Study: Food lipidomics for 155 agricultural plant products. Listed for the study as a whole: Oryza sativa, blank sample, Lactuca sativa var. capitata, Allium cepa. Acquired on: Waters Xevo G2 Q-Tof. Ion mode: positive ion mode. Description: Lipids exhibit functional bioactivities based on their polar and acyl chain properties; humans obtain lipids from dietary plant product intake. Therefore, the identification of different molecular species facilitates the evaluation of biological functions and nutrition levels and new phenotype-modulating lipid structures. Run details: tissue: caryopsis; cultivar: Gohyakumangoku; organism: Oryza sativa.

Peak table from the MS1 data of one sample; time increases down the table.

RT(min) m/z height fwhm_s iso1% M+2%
14.36 195.136 1.1e3 1 - -
14.36 239.128 8.7e2 3 - -
14.37 213.113 1.6e3 8 - -
14.37 288.179 1.1e3 6 - -
14.37 139.050 1.1e3 4 - -
14.37 193.123 6.7e2 6 - -
14.37 257.142 6.6e2 7 - -
14.37 267.121 7.8e2 3 - -
14.37 115.074 6.4e2 2 - -
14.37 123.078 1.1e3 2 - -
14.37 232.153 8.8e2 1 - -
14.37 251.190 7.2e2 3 - -
14.37 115.077 6.5e2 3 - -
14.37 229.107 6.2e2 2 - -
14.38 211.097 9.2e2 7 - -
14.38 213.152 6.9e2 3 - -
14.38 188.954 6.6e2 3 - -
14.39 253.109 6.6e2 1 - -
14.39 243.130 6.1e2 2 - -
14.39 197.120 7.9e2 5 - -
14.40 290.151 7.1e2 2 - -
14.40 253.172 6.0e2 3 - -
14.40 274.165 1.6e3 5 - -
14.40 255.128 6.7e2 2 - -
14.40 197.153 6.1e2 12 - -
14.41 245.141 1.1e3 1 - -
14.41 239.160 6.4e2 4 - -
14.41 195.142 6.1e2 2 - -
14.41 139.054 6.1e2 1 - -
14.41 279.161 1.5e3 9 - -
14.41 246.171 1.2e3 5 - -
14.41 260.151 1.2e3 4 - -
14.41 101.061 8.7e2 2 - -
14.41 115.078 7.1e2 2 - -
14.41 181.089 6.5e2 2 - -
14.41 179.105 6.2e2 5 - -
14.41 271.186 6.1e2 2 - -
14.42 153.092 1.7e3 3 - -
14.42 255.196 7.7e2 4 - -
14.42 241.111 7.3e2 2 - -
14.43 130.051 9.6e2 1 - -
14.43 269.175 9.2e2 5 - -
14.43 265.146 7.2e2 2 - -
14.43 213.147 6.8e2 5 - -
14.43 153.089 5.9e2 3 - -
14.43 197.122 1.2e3 1 - -
14.43 187.096 1.2e3 5 - -
14.43 193.122 9.3e2 2 - -
14.43 185.113 6.9e2 4 - -
14.43 391.282 6.2e2 5 - -
14.43 137.093 5.9e2 3 - -
14.44 228.192 1.6e3 1 - -
14.44 241.105 6.8e2 1 - -
14.44 215.122 8.8e2 3 - -
14.44 229.109 6.6e2 5 - -
14.45 267.142 1.0e3 2 - -
14.45 197.114 9.9e2 4 - -
14.45 114.089 7.1e2 2 - -
14.45 288.175 8.4e2 2 - -
14.45 151.099 5.9e2 3 - -
14.47 269.245 8.4e2 2 - -
14.47 280.161 6.0e2 2 - -
14.48 179.110 6.9e2 1 - -
14.48 207.136 6.2e2 2 - -
14.48 269.171 6.8e2 1 - -
14.48 218.137 8.8e2 2 - -
14.48 109.097 7.1e2 2 - -
